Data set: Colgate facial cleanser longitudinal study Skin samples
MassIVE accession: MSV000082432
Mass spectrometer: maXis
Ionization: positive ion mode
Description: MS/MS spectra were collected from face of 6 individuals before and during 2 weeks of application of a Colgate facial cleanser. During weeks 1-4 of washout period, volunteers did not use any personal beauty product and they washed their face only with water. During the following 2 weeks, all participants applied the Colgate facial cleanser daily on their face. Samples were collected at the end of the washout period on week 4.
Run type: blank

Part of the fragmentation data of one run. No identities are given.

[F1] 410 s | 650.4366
masses = { 97.0674, 145.1015, 173.1245, 184.0732, 185.0875, 213.1305, 217.0912, 261.2236, 293.1322, 336.1771, 337.1067, 647.4086, 648.4465, 650.4312 };
heights = { 0.15, 0.11, 0.16, 1.00, 0.13, 0.14, 0.11, 0.12, 0.13, 0.13, 0.56, 0.22, 0.20, 0.52 };

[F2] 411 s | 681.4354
masses = { 151.0750, 179.1433, 215.1497, 275.0880, 337.1042, 355.2552, 365.1365, 387.2997, 459.2825, 677.3975, 678.4748, 679.4114, 679.4429, 681.4381 };
heights = { 0.10, 0.08, 0.08, 0.10, 0.14, 0.09, 0.27, 0.10, 0.09, 0.14, 0.12, 0.19, 0.23, 1.00 };

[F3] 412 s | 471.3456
masses = { 107.0846, 109.1058, 126.1385, 135.1185, 138.0989, 147.1165, 157.1036, 178.1250, 249.1837, 401.3250, 431.3894, 453.3441, 454.3248, 469.3372 };
heights = { 0.47, 0.57, 0.63, 0.55, 0.45, 0.55, 0.56, 0.40, 0.63, 0.41, 0.41, 0.42, 0.86, 1.00 };

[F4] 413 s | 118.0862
masses = { 117.9816, 118.0056, 118.0855, 118.1525 };
heights = { 0.13, 0.13, 1.00, 0.03 };

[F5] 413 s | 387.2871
masses = { 108.0978, 123.1205, 197.0731, 227.1220, 237.1089, 247.0222, 254.1436, 263.0794, 267.1071, 341.3239, 355.0635, 369.2794, 385.2285, 387.2874 };
heights = { 0.07, 0.12, 0.09, 0.08, 0.08, 0.06, 0.09, 0.13, 0.12, 0.11, 0.06, 0.10, 0.07, 1.00 };

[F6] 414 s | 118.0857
masses = { 118.0881, 118.1314, 118.3111 };
heights = { 1.00, 0.03, 0.03 };

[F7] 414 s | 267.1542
masses = { 101.0916, 165.0919, 187.0997, 187.1483, 265.2049, 267.1580 };
heights = { 0.05, 0.27, 0.20, 0.28, 0.25, 1.00 };

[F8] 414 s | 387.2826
masses = { 135.0829, 159.1183, 161.0776, 165.1607, 175.0681, 193.1951, 201.1276, 221.1586, 223.1254, 255.1148, 301.0293, 311.1391, 371.3017, 387.2825 };
heights = { 0.34, 0.26, 0.25, 0.33, 0.24, 0.23, 0.23, 0.22, 0.23, 0.25, 0.20, 0.22, 0.21, 1.00 };

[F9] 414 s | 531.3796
masses = { 96.0856, 213.1342, 225.1165, 235.1321, 245.1405, 265.1952, 267.2684, 273.1757, 313.2209, 351.1773, 528.4964, 529.3427, 529.3820, 531.3858 };
heights = { 0.08, 0.08, 0.08, 0.07, 0.08, 0.08, 0.07, 0.07, 0.08, 0.07, 0.08, 0.16, 0.11, 1.00 };

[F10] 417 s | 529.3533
masses = { 151.1168, 171.1158, 194.1228, 213.1121, 221.1125, 227.1204, 242.2787, 327.2043, 470.3181, 485.3605, 511.3379, 527.2870, 527.3350, 529.3534 };
heights = { 0.11, 0.12, 0.10, 0.13, 0.11, 0.15, 0.11, 0.19, 0.10, 0.11, 0.17, 0.12, 0.24, 1.00 };

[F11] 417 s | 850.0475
masses = { 80.0258, 125.0975, 203.9569, 237.0825, 245.9445, 246.1441, 399.3127, 433.2537, 796.4683, 799.5848, 808.0020, 809.0004, 847.5187, 850.0494 };
heights = { 0.11, 0.11, 0.15, 0.12, 0.12, 0.12, 0.13, 0.15, 0.11, 0.11, 1.00, 0.16, 0.18, 0.40 };

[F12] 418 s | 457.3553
masses = { 165.1250, 173.1087, 179.1017, 303.2386, 340.2780, 412.3081, 419.2735, 423.3574, 437.3685, 439.2778, 455.1893, 455.2741, 455.3568, 457.3496 };
heights = { 0.16, 0.14, 0.18, 0.14, 0.15, 0.15, 0.16, 0.15, 0.22, 0.14, 0.13, 0.21, 0.15, 1.00 };

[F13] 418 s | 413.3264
masses = { 105.0721, 107.0866, 149.1288, 175.1505, 197.1142, 199.0255, 203.1772, 233.1134, 271.2266, 310.2554, 354.2859, 393.3054, 396.4163, 411.2940 };
heights = { 0.35, 0.47, 0.43, 0.48, 0.41, 0.44, 0.58, 0.44, 0.32, 0.41, 0.34, 0.71, 0.37, 1.00 };

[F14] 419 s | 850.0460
masses = { 169.0499, 303.2413, 365.1368, 366.1053, 411.9315, 531.2642, 535.3365, 583.9639, 675.9879, 808.0014, 809.0108, 847.4971, 847.6021, 850.0477 };
heights = { 0.08, 0.08, 0.13, 0.08, 0.08, 0.09, 0.08, 0.13, 0.33, 1.00, 0.15, 0.09, 0.10, 0.23 };

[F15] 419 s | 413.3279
masses = { 97.0643, 109.0970, 123.0843, 155.0665, 174.1357, 201.1857, 203.0294, 259.1301, 297.2564, 354.2772, 411.2041, 411.2849, 413.3286 };
heights = { 0.09, 0.13, 0.15, 0.13, 0.14, 0.19, 0.21, 0.12, 0.09, 0.06, 0.12, 0.13, 1.00 };

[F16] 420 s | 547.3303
masses = { 213.1109, 229.1862, 263.0444, 319.1071, 320.1133, 375.1663, 376.1639, 431.2299, 432.2363, 487.2953, 488.2937, 509.2761, 545.3350, 545.3935 };
heights = { 0.05, 0.05, 0.39, 0.32, 0.14, 0.89, 0.18, 0.45, 0.09, 1.00, 0.46, 0.21, 0.24, 0.16 };

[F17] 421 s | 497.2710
masses = { 95.0854, 131.0874, 151.1493, 152.0777, 155.0816, 189.1055, 212.2461, 268.1656, 279.2029, 407.3257, 457.3313, 460.3603, 480.3944, 497.2765 };
heights = { 0.10, 0.09, 0.09, 0.12, 0.09, 0.08, 0.10, 0.08, 0.12, 0.10, 0.10, 0.12, 0.08, 1.00 };

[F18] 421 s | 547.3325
masses = { 135.1160, 245.0328, 263.0460, 264.0487, 319.1069, 375.1718, 376.1744, 431.2373, 487.2968, 488.3023, 489.3043, 509.2811, 545.3452, 545.3885 };
heights = { 0.09, 0.08, 0.42, 0.11, 0.38, 1.00, 0.14, 0.28, 0.96, 0.35, 0.12, 0.29, 0.29, 0.21 };

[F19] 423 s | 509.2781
masses = { 110.1041, 147.1187, 149.1285, 151.1431, 161.1313, 167.0737, 184.0727, 188.1232, 189.1102, 209.1542, 261.2252, 451.3365, 507.3299, 509.2857 };
heights = { 0.09, 0.09, 0.09, 0.09, 0.13, 0.09, 0.10, 0.11, 0.08, 0.09, 0.12, 0.09, 0.18, 1.00 };

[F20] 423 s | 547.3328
masses = { 263.0449, 319.1125, 320.1101, 375.1708, 376.1819, 431.2282, 432.2418, 477.3673, 487.2968, 488.2972, 509.2781, 545.3539, 545.4006, 547.3396 };
heights = { 0.45, 0.31, 0.18, 0.89, 0.41, 0.22, 0.10, 0.10, 1.00, 0.42, 0.19, 0.22, 0.28, 0.15 };

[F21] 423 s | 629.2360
masses = { 95.0500, 105.0685, 125.0978, 160.1197, 205.1295, 209.1223, 261.1075, 317.2213, 409.1261, 483.3053, 611.4375, 627.3864, 627.4429, 629.2315 };
heights = { 0.12, 0.18, 0.19, 0.12, 0.12, 0.12, 0.25, 0.13, 0.29, 0.12, 0.12, 0.19, 0.13, 1.00 };

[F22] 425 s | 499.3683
masses = { 99.0430, 137.1377, 166.0867, 187.0785, 189.1610, 216.1432, 219.2035, 228.1753, 243.1994, 245.2293, 269.1806, 329.1647, 497.3695, 499.3698 };
heights = { 0.13, 0.19, 0.14, 0.14, 0.13, 0.18, 0.13, 0.14, 0.16, 0.15, 0.14, 0.14, 0.58, 1.00 };

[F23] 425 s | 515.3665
masses = { 107.0876, 175.0973, 239.1763, 243.1588, 291.1920, 316.2295, 320.2238, 397.2711, 397.2995, 437.2914, 469.3008, 497.4122, 513.3555, 515.3735 };
heights = { 0.21, 0.17, 0.23, 0.16, 0.20, 0.17, 0.17, 0.32, 0.28, 0.16, 0.20, 0.30, 1.00, 0.74 };

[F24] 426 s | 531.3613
masses = { 109.0697, 233.1196, 235.1348, 253.1398, 278.2630, 307.1449, 321.2354, 326.1751, 373.2371, 374.2364, 495.3904, 529.3419, 529.5034, 531.3679 };
heights = { 0.15, 0.15, 0.20, 0.18, 0.22, 0.15, 0.31, 0.16, 0.16, 0.19, 0.22, 0.54, 0.28, 1.00 };

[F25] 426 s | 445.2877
masses = { 132.1027, 141.0868, 169.0938, 202.1093, 220.1471, 248.1612, 251.2396, 257.1512, 276.2730, 319.2241, 335.2243, 336.2236, 410.3528, 445.2879 };
heights = { 0.30, 0.26, 0.23, 0.23, 0.28, 0.26, 0.28, 0.24, 0.23, 0.45, 0.29, 0.30, 0.32, 1.00 };

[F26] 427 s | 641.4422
masses = { 181.1225, 183.1442, 207.1180, 228.1325, 337.0932, 359.2407, 373.1373, 384.2557, 437.3360, 451.3272, 453.3291, 638.4152, 639.4299, 641.4368 };
heights = { 0.33, 0.22, 0.23, 0.26, 0.33, 0.24, 0.23, 0.27, 0.26, 0.23, 0.24, 0.33, 0.83, 1.00 };

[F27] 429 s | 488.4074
masses = { 104.0722, 127.1103, 153.1257, 159.0786, 193.1523, 199.1082, 263.0424, 291.0530, 375.1692, 431.2509, 435.3305, 453.3588, 471.3719, 488.4031 };
heights = { 0.37, 0.34, 0.16, 0.14, 0.15, 0.15, 0.41, 0.16, 0.34, 0.25, 0.22, 0.15, 0.20, 1.00 };

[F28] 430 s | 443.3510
masses = { 94.0630, 111.1151, 135.0424, 173.0933, 183.0597, 199.1453, 215.1751, 233.2239, 251.1307, 319.2204, 335.2206, 362.1192, 365.3200, 443.3464 };
heights = { 0.12, 0.09, 0.11, 0.12, 0.08, 0.09, 0.09, 0.19, 0.09, 0.12, 0.16, 0.09, 0.14, 1.00 };

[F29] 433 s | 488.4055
masses = { 105.0747, 106.0750, 171.1058, 189.1675, 191.1754, 215.1794, 257.1681, 308.1997, 313.2762, 319.1021, 335.2106, 375.1679, 435.3782, 488.4075 };
heights = { 0.20, 0.12, 0.14, 0.14, 0.17, 0.15, 0.17, 0.12, 0.10, 0.10, 0.10, 0.25, 0.11, 1.00 };

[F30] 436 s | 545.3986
masses = { 123.0403, 123.1110, 175.1521, 200.1471, 243.1216, 284.1460, 313.2767, 383.3071, 453.3407, 483.3501, 491.4029, 543.3656, 543.3989, 545.3992 };
heights = { 0.07, 0.08, 0.07, 0.07, 0.07, 0.08, 0.11, 0.14, 0.07, 0.16, 0.07, 0.13, 0.09, 1.00 };

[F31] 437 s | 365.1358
masses = { 127.1496, 251.0418, 251.2209, 280.2371, 308.1877, 319.1816, 325.2134, 334.1982, 349.1892, 363.1780, 363.2125, 363.2455, 363.3161, 365.1346 };
heights = { 0.13, 0.14, 0.09, 0.08, 0.07, 0.08, 0.08, 0.12, 0.10, 0.05, 0.06, 0.07, 0.08, 1.00 };

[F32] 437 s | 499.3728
masses = { 111.0522, 123.0443, 153.0858, 191.1820, 195.0973, 213.1237, 259.1352, 259.1634, 315.0820, 355.2760, 409.3028, 497.2723, 497.3580, 499.3748 };
heights = { 0.06, 0.05, 0.05, 0.06, 0.05, 0.06, 0.07, 0.06, 0.07, 0.17, 0.07, 0.15, 0.21, 1.00 };

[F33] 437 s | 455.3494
masses = { 95.0836, 151.1402, 152.1382, 171.1201, 181.1169, 205.1931, 209.0759, 229.1977, 247.2083, 283.2271, 396.3373, 439.3439, 453.3267, 455.3430 };
heights = { 0.42, 0.49, 0.43, 0.59, 0.60, 0.67, 0.46, 0.43, 0.52, 0.45, 0.57, 0.57, 0.89, 1.00 };

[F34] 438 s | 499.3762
masses = { 97.0302, 135.0399, 153.0930, 187.1093, 199.1452, 221.0746, 241.1010, 257.1340, 268.1661, 271.2510, 497.2773, 497.3641, 497.4291, 499.3739 };
heights = { 0.03, 0.05, 0.03, 0.05, 0.04, 0.04, 0.07, 0.03, 0.03, 0.03, 0.05, 0.18, 0.03, 1.00 };

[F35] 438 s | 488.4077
masses = { 95.0480, 104.0598, 177.1200, 246.1453, 253.0836, 275.2351, 300.0678, 313.2820, 329.1776, 377.1848, 425.3542, 469.3509, 485.2774, 488.4063 };
heights = { 0.33, 0.39, 0.30, 0.26, 0.27, 0.33, 0.27, 0.28, 0.27, 0.28, 0.29, 0.34, 0.35, 1.00 };

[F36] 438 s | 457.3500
masses = { 121.0655, 139.0349, 161.1286, 183.1032, 190.1591, 229.1552, 247.1937, 285.2527, 356.2611, 377.3069, 422.3563, 438.3352, 455.3392, 457.3462 };
heights = { 0.12, 0.10, 0.11, 0.08, 0.09, 0.09, 0.09, 0.10, 0.09, 0.11, 0.12, 0.08, 0.15, 1.00 };

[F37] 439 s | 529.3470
masses = { 133.0967, 138.1012, 148.1200, 161.1340, 233.1128, 249.1346, 250.2179, 251.1590, 261.1631, 319.2212, 319.2472, 451.2911, 527.3315, 529.3523 };
heights = { 0.13, 0.18, 0.13, 0.17, 0.29, 0.14, 0.14, 0.12, 0.12, 0.43, 0.12, 0.19, 0.37, 1.00 };

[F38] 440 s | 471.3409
masses = { 147.1160, 161.0983, 161.1332, 191.1822, 219.1397, 285.2492, 287.0583, 370.3542, 411.1854, 411.3243, 455.3414, 469.3295, 469.4641, 471.3427 };
heights = { 0.25, 0.24, 0.41, 0.41, 0.21, 0.36, 0.25, 0.34, 0.21, 0.35, 0.28, 0.47, 0.26, 1.00 };

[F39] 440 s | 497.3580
masses = { 95.0490, 99.0444, 164.1489, 177.1146, 201.1162, 227.1029, 233.1500, 286.1468, 439.1936, 441.2057, 481.3906, 495.2544, 495.3215, 497.3568 };
heights = { 0.19, 0.19, 0.15, 0.16, 0.17, 0.15, 0.21, 0.19, 0.18, 0.23, 0.18, 1.00, 0.46, 0.74 };

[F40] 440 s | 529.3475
masses = { 175.1509, 176.1170, 187.1476, 195.1352, 233.0818, 266.1063, 295.1495, 319.2274, 347.2409, 389.3052, 465.3410, 494.3461, 515.3345, 527.3535 };
heights = { 0.33, 0.26, 0.27, 0.38, 0.31, 0.24, 0.28, 1.00, 0.51, 0.27, 0.37, 0.26, 0.25, 0.61 };

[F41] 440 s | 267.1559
masses = { 111.0766, 153.0916, 181.1185, 185.1374, 228.2320, 252.1944, 267.1535 };
heights = { 0.16, 0.17, 0.10, 0.12, 0.32, 0.11, 1.00 };

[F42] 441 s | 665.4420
masses = { 99.0475, 109.0653, 189.1281, 227.1423, 261.1544, 282.1660, 302.1772, 311.2961, 400.9992, 401.2608, 521.3034, 662.4658, 663.4194, 665.4381 };
heights = { 0.08, 0.07, 0.07, 0.09, 0.06, 0.06, 0.08, 0.07, 0.07, 0.07, 0.09, 0.08, 0.27, 1.00 };

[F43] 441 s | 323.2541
masses = { 121.0990, 197.1539, 208.1808, 249.1876, 253.1370, 260.2509, 263.2357, 264.2350, 277.2059, 278.2176, 281.2469, 282.2515, 301.2435, 323.2584 };
heights = { 0.36, 0.34, 0.28, 0.32, 0.31, 0.43, 1.00, 0.26, 0.71, 0.28, 0.42, 0.47, 0.30, 1.00 };

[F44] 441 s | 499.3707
masses = { 87.0424, 141.0955, 151.1471, 179.1028, 215.1796, 263.2037, 358.1779, 378.2882, 393.3234, 438.3471, 478.3315, 497.2784, 497.3600, 499.3757 };
heights = { 0.12, 0.10, 0.13, 0.10, 0.11, 0.09, 0.09, 0.09, 0.10, 0.09, 0.13, 0.27, 0.59, 1.00 };

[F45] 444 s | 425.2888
masses = { 109.1015, 157.1204, 159.1209, 171.0633, 209.0754, 217.1954, 247.2428, 253.1985, 269.2072, 277.1398, 297.2261, 364.2123, 423.3424, 425.2892 };
heights = { 0.03, 0.02, 0.04, 0.03, 0.04, 0.03, 0.03, 0.04, 0.03, 0.03, 0.02, 0.04, 0.04, 1.00 };

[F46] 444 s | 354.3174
masses = { 95.0162, 111.1148, 112.0624, 117.0740, 127.0747, 313.2955, 316.1896, 326.1019, 331.2979, 332.3045, 337.1854, 338.3434, 352.2943, 354.3202 };
heights = { 0.48, 0.55, 0.25, 0.26, 0.24, 0.44, 0.36, 0.24, 1.00, 0.33, 0.29, 0.21, 0.26, 0.45 };

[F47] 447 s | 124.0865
masses = { 107.0582, 124.0868 };
heights = { 0.10, 1.00 };

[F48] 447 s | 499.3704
masses = { 98.0719, 99.0431, 178.0939, 201.0837, 204.1846, 229.1978, 325.1632, 383.2526, 465.3272, 467.3505, 468.3414, 472.2768, 483.3697, 497.3551 };
heights = { 0.40, 0.64, 0.40, 0.41, 0.44, 0.40, 0.32, 0.35, 0.45, 0.40, 0.53, 0.35, 0.35, 1.00 };

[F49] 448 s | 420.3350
masses = { 87.0419, 111.1203, 129.1187, 151.0964, 171.1375, 211.1750, 223.1052, 226.1333, 309.2182, 319.0807, 366.2614, 384.3191, 403.3025 };
heights = { 0.09, 0.13, 0.11, 0.08, 1.00, 0.07, 0.09, 0.08, 0.09, 0.10, 0.09, 0.06, 0.07 };

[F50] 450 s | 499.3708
masses = { 107.0843, 170.1135, 227.0737, 236.1016, 244.1642, 261.1845, 279.1573, 301.2059, 323.1346, 382.2619, 416.9960, 482.3954, 497.3621, 499.3701 };
heights = { 0.28, 0.25, 0.37, 0.28, 0.37, 0.31, 0.35, 0.26, 0.35, 0.26, 0.31, 0.44, 1.00, 1.00 };

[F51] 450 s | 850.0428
masses = { 195.1098, 238.0851, 245.9431, 264.2494, 427.2241, 465.3189, 563.9683, 593.3401, 655.9711, 663.3638, 675.9958, 808.0012, 847.5250, 850.0388 };
heights = { 0.31, 0.26, 0.35, 0.28, 0.33, 0.26, 0.33, 0.27, 0.37, 0.38, 0.32, 1.00, 0.62, 0.35 };

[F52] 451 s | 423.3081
masses = { 85.0630, 93.0691, 137.1328, 145.0988, 149.1295, 201.0437, 229.1551, 277.2245, 302.2328, 337.2071, 405.3210, 421.1627, 421.2981, 423.3073 };
heights = { 0.07, 0.07, 0.06, 0.07, 0.07, 0.08, 0.07, 0.07, 0.08, 0.06, 0.06, 0.08, 0.07, 1.00 };

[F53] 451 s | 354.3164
masses = { 91.0510, 97.0528, 121.1007, 131.0902, 147.0861, 149.0821, 251.1565, 312.3001, 313.1884, 331.2933, 331.3176, 332.2972, 352.2115, 354.3153 };
heights = { 0.21, 0.28, 0.24, 0.30, 0.27, 0.26, 0.20, 0.28, 0.22, 0.62, 0.42, 0.50, 0.23, 1.00 };

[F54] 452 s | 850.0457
masses = { 167.1040, 175.1463, 195.0659, 347.9937, 377.1570, 423.3241, 431.9468, 463.3052, 655.9965, 675.9712, 808.0016, 808.9968, 847.5318, 850.0393 };
heights = { 0.12, 0.13, 0.16, 0.12, 0.12, 0.16, 0.18, 0.13, 0.11, 0.14, 1.00, 0.22, 0.11, 0.42 };

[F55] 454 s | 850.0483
masses = { 165.1096, 197.1192, 217.1943, 297.2133, 372.2619, 397.2084, 431.9615, 675.9868, 808.0025, 808.9877, 847.5199, 847.5556, 848.5098, 850.0449 };
heights = { 0.17, 0.17, 0.14, 0.14, 0.15, 0.15, 0.17, 0.20, 1.00, 0.23, 0.22, 0.20, 0.15, 0.34 };

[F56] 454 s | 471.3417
masses = { 111.0796, 121.0643, 123.0426, 201.1522, 205.1907, 209.1152, 267.1560, 347.2249, 409.3688, 437.3687, 439.1453, 454.3660, 469.3531, 471.3396 };
heights = { 0.10, 0.18, 0.09, 0.12, 0.10, 0.10, 0.09, 0.12, 0.11, 0.13, 0.13, 0.08, 0.20, 1.00 };

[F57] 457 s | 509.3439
masses = { 109.0632, 149.0937, 151.1480, 179.1475, 191.1070, 211.1313, 212.1342, 225.1168, 313.2728, 360.2166, 490.3350, 507.3356, 507.3802, 509.3380 };
heights = { 0.18, 0.18, 0.19, 0.18, 0.16, 0.28, 0.18, 0.17, 0.16, 0.16, 0.31, 0.40, 0.28, 1.00 };

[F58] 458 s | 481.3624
masses = { 149.1293, 161.1001, 165.0513, 187.1526, 206.0981, 215.1706, 227.0885, 300.0564, 323.3109, 357.2491, 463.3542, 479.3275, 479.3465, 481.3569 };
heights = { 0.10, 0.07, 0.09, 0.07, 0.07, 0.07, 0.08, 0.07, 0.10, 0.07, 0.07, 0.17, 0.17, 1.00 };

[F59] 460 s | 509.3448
masses = { 99.0418, 133.0800, 147.1101, 165.0946, 177.1324, 191.0748, 215.1306, 215.1539, 235.1364, 249.1402, 283.2609, 313.1288, 507.3828, 509.3444 };
heights = { 0.09, 0.09, 0.08, 0.11, 0.09, 0.10, 0.09, 0.12, 0.08, 0.08, 0.10, 0.09, 0.10, 1.00 };

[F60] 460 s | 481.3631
masses = { 109.0638, 133.0912, 145.0976, 197.1321, 208.1238, 237.2208, 243.2268, 291.2151, 293.1654, 315.2150, 335.2937, 478.3669, 479.3430, 481.3687 };
heights = { 0.06, 0.05, 0.05, 0.07, 0.09, 0.05, 0.07, 0.05, 0.05, 0.07, 0.05, 0.05, 0.17, 1.00 };

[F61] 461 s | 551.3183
masses = { 159.0991, 181.1603, 183.1024, 223.0609, 223.0971, 243.2180, 251.1644, 252.2046, 254.2158, 363.1895, 494.3055, 549.3710, 549.4260, 549.4789 };
heights = { 0.40, 0.44, 0.50, 1.00, 0.52, 0.47, 0.40, 0.61, 0.43, 0.61, 0.48, 0.70, 0.70, 0.56 };

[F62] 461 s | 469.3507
masses = { 95.0871, 97.0675, 157.0934, 163.0789, 175.0977, 213.1296, 261.1563, 325.2825, 367.2123, 389.3188, 425.2959, 467.2169, 467.3425, 469.3523 };
heights = { 0.16, 0.08, 0.06, 0.09, 0.09, 0.10, 0.08, 0.07, 0.06, 0.06, 0.06, 0.07, 0.16, 1.00 };

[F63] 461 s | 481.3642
masses = { 81.0713, 123.0784, 129.0524, 163.0953, 189.1276, 191.1144, 227.1785, 277.1800, 295.1527, 301.2950, 391.2911, 464.4451, 479.3528, 481.3578 };
heights = { 0.18, 0.12, 0.15, 0.15, 0.13, 0.13, 0.14, 0.12, 0.12, 0.15, 0.11, 0.12, 0.13, 1.00 };

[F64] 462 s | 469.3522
masses = { 159.1182, 165.0537, 176.0831, 191.1778, 213.1219, 230.1496, 285.1828, 339.1477, 449.3768, 467.2715, 467.3116, 467.3679, 467.5521, 469.3468 };
heights = { 0.48, 0.34, 0.39, 0.36, 0.32, 0.36, 0.32, 0.45, 0.31, 0.31, 0.61, 0.37, 0.75, 1.00 };

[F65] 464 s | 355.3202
masses = { 95.0868, 99.0606, 125.1312, 173.1356, 183.1751, 211.1720, 249.1035, 296.1527, 309.3211, 331.3059, 332.1528, 332.2927, 353.2569, 355.3246 };
heights = { 0.32, 0.18, 0.55, 0.12, 0.22, 0.11, 0.27, 0.13, 0.15, 0.34, 0.15, 0.22, 0.12, 1.00 };

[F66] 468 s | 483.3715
masses = { 93.0672, 95.0891, 97.1012, 125.0945, 179.1024, 180.1033, 189.1085, 191.1200, 221.0757, 227.1249, 239.2362, 481.3140, 481.3663, 483.3701 };
heights = { 0.03, 0.05, 0.04, 0.11, 0.03, 0.04, 0.04, 0.04, 0.04, 0.05, 0.03, 0.05, 0.24, 1.00 };

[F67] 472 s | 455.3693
masses = { 97.1040, 139.0773, 153.0892, 167.1019, 173.1159, 203.1754, 229.1921, 234.2002, 239.1494, 266.2520, 314.2748, 453.3215, 453.3731, 455.3625 };
heights = { 0.08, 0.10, 0.08, 0.08, 0.10, 0.10, 0.13, 0.08, 0.11, 0.08, 0.13, 0.09, 0.11, 1.00 };

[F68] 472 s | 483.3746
masses = { 81.0719, 109.1006, 142.1255, 173.0885, 206.1968, 227.1245, 237.1138, 265.2444, 395.2786, 427.2772, 465.3854, 481.1617, 481.3633, 483.3735 };
heights = { 0.09, 0.10, 0.10, 0.09, 0.12, 0.09, 0.11, 0.12, 0.10, 0.11, 0.13, 0.09, 0.76, 1.00 };

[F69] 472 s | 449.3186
masses = { 99.0442, 107.0516, 159.1102, 169.0925, 211.1312, 237.1625, 343.1992, 365.2918, 391.3392, 393.1819, 447.3072, 449.3221 };
heights = { 0.03, 0.03, 0.03, 0.03, 0.02, 0.02, 0.02, 0.01, 0.01, 0.02, 0.03, 1.00 };

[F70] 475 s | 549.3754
masses = { 99.0462, 164.0829, 173.9980, 229.1870, 235.1300, 275.1603, 291.2615, 299.1509, 326.0963, 512.4276, 547.3652, 547.4521, 547.5033, 549.3788 };
heights = { 0.17, 0.14, 0.12, 0.12, 0.21, 0.16, 0.13, 0.12, 0.17, 0.13, 0.29, 0.17, 0.15, 1.00 };

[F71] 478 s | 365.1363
masses = { 119.0848, 134.1115, 145.1100, 149.0209, 151.1117, 169.1979, 172.0977, 181.1221, 183.1773, 195.1176, 278.1587, 345.2809, 348.1989, 365.1390 };
heights = { 0.10, 0.09, 0.09, 0.10, 0.09, 0.08, 0.08, 0.09, 0.08, 0.07, 0.08, 0.07, 0.07, 1.00 };

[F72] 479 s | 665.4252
masses = { 107.0849, 175.1280, 189.1661, 197.1221, 283.2588, 329.1505, 379.2334, 421.3583, 491.3372, 505.3478, 662.4288, 663.4588, 663.5466, 665.4189 };
heights = { 0.08, 0.07, 0.08, 0.07, 0.13, 0.07, 0.07, 0.07, 0.13, 0.13, 0.08, 0.18, 0.08, 1.00 };

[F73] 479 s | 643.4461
masses = { 189.1114, 213.1115, 227.1269, 229.1108, 369.1921, 387.2027, 437.3371, 456.3440, 481.3636, 483.3688, 484.3654, 625.4382, 640.4844, 641.4530 };
heights = { 0.20, 0.25, 1.00, 0.18, 0.35, 0.80, 0.16, 0.25, 0.15, 0.31, 0.24, 0.17, 0.15, 0.18 };

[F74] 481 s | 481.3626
masses = { 133.1063, 137.0599, 174.0729, 185.0778, 208.1012, 221.1528, 223.1319, 287.1969, 445.3074, 462.3617, 463.3979, 479.3376, 479.3763, 481.3643 };
heights = { 0.07, 0.09, 0.07, 0.07, 0.08, 0.09, 0.49, 0.09, 0.10, 0.07, 0.11, 0.33, 0.16, 1.00 };

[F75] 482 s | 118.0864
masses = { 116.9739, 118.0850 };
heights = { 0.12, 1.00 };

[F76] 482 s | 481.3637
masses = { 93.0677, 95.0431, 186.1113, 195.1396, 226.1791, 241.1431, 243.2336, 363.2324, 419.3792, 462.3578, 464.3012, 479.3360, 479.3581, 481.3692 };
heights = { 0.15, 0.15, 0.15, 0.29, 0.14, 0.16, 0.15, 0.14, 0.14, 0.16, 0.15, 0.40, 0.48, 1.00 };

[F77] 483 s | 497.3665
masses = { 97.0951, 109.0647, 112.0902, 123.0806, 189.1109, 221.1386, 272.2190, 311.2882, 381.2759, 423.2811, 439.3194, 441.3267, 479.3712, 495.3753 };
heights = { 0.42, 0.40, 0.49, 0.39, 0.42, 0.37, 0.42, 0.40, 1.00, 0.54, 0.43, 0.42, 0.43, 0.49 };

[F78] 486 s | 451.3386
masses = { 81.0675, 153.0839, 179.1105, 241.1910, 243.2131, 275.1562, 279.2262, 304.1698, 307.1229, 308.1680, 313.2687, 449.1978, 449.3224, 451.3412 };
heights = { 0.08, 0.10, 0.07, 0.07, 0.09, 0.07, 0.07, 0.06, 0.07, 0.11, 0.07, 0.06, 0.43, 1.00 };

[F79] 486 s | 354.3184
masses = { 98.1038, 135.0828, 181.0844, 186.9947, 193.2006, 223.0841, 230.1383, 231.2106, 236.9845, 259.1727, 314.2878, 331.2978, 332.3052, 352.2172 };
heights = { 0.10, 0.11, 0.08, 0.08, 0.10, 0.07, 0.11, 0.11, 0.10, 0.07, 0.13, 1.00, 0.09, 0.09 };

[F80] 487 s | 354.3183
masses = { 181.0445, 205.1938, 217.1985, 230.1391, 253.1443, 291.3086, 294.1396, 312.3315, 313.2869, 319.3056, 331.3008, 332.3029, 349.3089, 354.3228 };
heights = { 0.18, 0.28, 0.17, 0.17, 0.17, 0.23, 0.20, 0.17, 0.32, 0.24, 1.00, 0.30, 0.34, 0.80 };

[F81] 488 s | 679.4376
masses = { 157.0962, 175.1348, 186.1388, 308.2354, 337.0994, 365.1373, 407.2962, 408.2419, 411.3518, 423.2989, 551.2514, 663.4456, 677.4543, 679.4475 };
heights = { 0.16, 0.15, 0.14, 0.17, 0.11, 0.19, 0.21, 0.12, 0.12, 0.13, 0.14, 0.16, 0.36, 1.00 };

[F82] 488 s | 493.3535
masses = { 81.0714, 111.0450, 127.0362, 157.1052, 159.1161, 161.1372, 175.0685, 201.1428, 236.1439, 237.1530, 253.2455, 309.2611, 475.3659, 493.3523 };
heights = { 0.10, 0.07, 0.08, 0.11, 0.18, 0.08, 0.12, 0.08, 0.08, 0.10, 0.09, 0.09, 0.13, 1.00 };

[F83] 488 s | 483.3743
masses = { 131.0885, 151.1122, 157.0651, 165.1606, 202.1108, 209.1118, 219.0528, 227.1223, 229.1400, 387.3627, 423.2042, 465.3458, 481.3687, 483.3733 };
heights = { 0.18, 0.19, 0.14, 0.14, 0.16, 0.47, 0.15, 0.18, 0.18, 0.23, 0.17, 0.38, 1.00, 0.30 };

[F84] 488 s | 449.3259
masses = { 137.0137, 144.9846, 177.0881, 239.1411, 251.1254, 293.1323, 315.3064, 336.2145, 337.2762, 361.3057, 428.7296, 432.3102, 447.3020, 449.3261 };
heights = { 0.05, 0.04, 0.05, 0.03, 0.04, 0.07, 0.06, 0.05, 0.04, 0.06, 0.05, 0.04, 0.07, 1.00 };

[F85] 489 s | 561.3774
masses = { 117.0904, 152.1171, 159.1223, 189.0969, 266.1487, 307.1840, 311.2943, 317.1796, 343.2532, 349.2737, 372.2499, 542.4160, 559.3986, 561.3751 };
heights = { 0.06, 0.05, 0.07, 0.05, 0.04, 0.08, 0.05, 0.04, 0.04, 0.07, 0.06, 0.04, 0.21, 1.00 };

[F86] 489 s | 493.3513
masses = { 95.0457, 97.1003, 139.0732, 143.1423, 159.1138, 177.1129, 208.1112, 209.1188, 251.0779, 325.1045, 331.2346, 491.3242, 491.4018, 493.3474 };
heights = { 0.07, 0.11, 0.08, 0.07, 0.09, 0.08, 0.08, 0.13, 0.07, 0.07, 0.10, 0.10, 0.07, 1.00 };

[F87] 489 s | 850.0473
masses = { 183.1314, 194.1280, 211.1329, 275.0492, 307.1976, 487.2154, 505.3590, 533.3496, 548.3715, 726.0624, 808.0051, 808.9922, 847.5355, 847.5845 };
heights = { 0.11, 0.08, 0.09, 0.08, 0.08, 0.09, 0.20, 0.11, 0.09, 0.10, 1.00, 0.21, 0.19, 0.26 };

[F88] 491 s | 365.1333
masses = { 99.1162, 150.0245, 195.1771, 209.1860, 223.0885, 225.1196, 243.0993, 247.1662, 275.1600, 306.1398, 333.2138, 363.2483 };
heights = { 1.00, 0.77, 0.62, 0.65, 0.53, 0.57, 0.66, 0.55, 0.72, 1.00, 0.65, 0.92 };

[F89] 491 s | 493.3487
masses = { 101.0635, 175.1133, 192.1153, 207.0663, 210.1245, 237.1551, 239.1429, 323.2249, 336.1191, 381.2516, 473.3506, 477.3990, 491.3502, 493.3506 };
heights = { 0.13, 0.08, 0.08, 0.08, 0.08, 0.10, 0.10, 0.09, 0.09, 0.08, 0.14, 0.08, 0.19, 1.00 };

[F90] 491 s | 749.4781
masses = { 158.0660, 159.1221, 185.0710, 265.1104, 267.1223, 303.1114, 305.1333, 369.2104, 405.2924, 559.3757, 746.5121, 747.4653, 747.5060, 749.4814 };
heights = { 0.08, 0.09, 0.07, 0.08, 0.17, 0.10, 0.09, 0.07, 0.09, 0.09, 0.07, 0.36, 0.22, 1.00 };

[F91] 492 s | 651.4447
masses = { 125.0982, 162.1086, 189.1134, 227.1348, 228.1326, 245.1544, 267.1196, 269.1382, 283.1908, 307.1872, 397.2131, 637.4598, 649.4329, 651.4420 };
heights = { 0.25, 0.12, 0.16, 0.14, 0.20, 0.18, 0.20, 0.14, 0.13, 0.12, 0.15, 0.14, 0.54, 1.00 };
